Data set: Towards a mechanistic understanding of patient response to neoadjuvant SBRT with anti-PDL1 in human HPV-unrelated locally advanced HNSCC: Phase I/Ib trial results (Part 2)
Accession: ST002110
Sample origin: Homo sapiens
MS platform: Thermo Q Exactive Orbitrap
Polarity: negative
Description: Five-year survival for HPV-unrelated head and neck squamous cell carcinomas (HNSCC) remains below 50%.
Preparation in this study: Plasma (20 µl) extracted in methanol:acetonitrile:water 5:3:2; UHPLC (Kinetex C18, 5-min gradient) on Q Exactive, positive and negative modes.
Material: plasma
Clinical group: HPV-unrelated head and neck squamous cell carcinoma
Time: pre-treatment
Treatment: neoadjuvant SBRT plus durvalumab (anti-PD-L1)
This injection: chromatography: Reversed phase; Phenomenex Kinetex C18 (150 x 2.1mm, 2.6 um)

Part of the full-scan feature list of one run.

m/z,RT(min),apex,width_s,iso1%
222.884,0.31,4.8e3,8,-
145.922,0.31,4.5e3,5,-
187.009,0.32,3.1e4,26,-
190.975,0.32,5.4e3,14,-
257.925,0.32,4.3e3,7,-
159.978,0.33,2.2e4,23,-
234.975,0.33,2.0e4,27,-
150.915,0.33,6.0e3,21,-
146.995,0.33,5.5e3,15,-
142.040,0.33,4.7e3,6,-
142.995,0.33,4.7e3,5,-
153.913,0.33,4.3e3,4,-
208.939,0.34,1.4e4,25,-
226.965,0.34,8.0e3,22,-
104.010,0.34,7.8e3,24,-
121.941,0.34,7.0e3,19,-
276.919,0.34,5.4e3,10,-
151.951,0.34,5.0e3,4,-
146.071,0.34,4.8e3,5,-
106.927,0.35,2.0e4,26,-
92.928,0.35,1.6e4,7,-
180.939,0.35,6.3e3,3,-
112.026,0.35,5.5e3,12,-
123.008,0.35,5.2e3,8,-
116.078,0.35,5.0e3,6,-
117.044,0.35,4.9e3,3,-
108.936,0.35,4.4e3,4,-
289.937,0.36,5.3e3,8,-
100.014,0.36,4.6e3,3,-
320.886,0.36,3.8e3,5,-
131.035,0.38,1.1e4,4,-
304.914,0.39,7.8e3,21,-
204.966,0.39,6.6e3,24,-
154.946,0.39,6.3e3,22,-
124.954,0.39,5.6e3,9,-
264.837,0.39,5.4e3,16,-
110.969,0.39,5.2e3,5,-
116.920,0.40,9.0e3,4,-
144.019,0.40,6.1e3,10,-
203.092,0.40,5.4e3,14,-
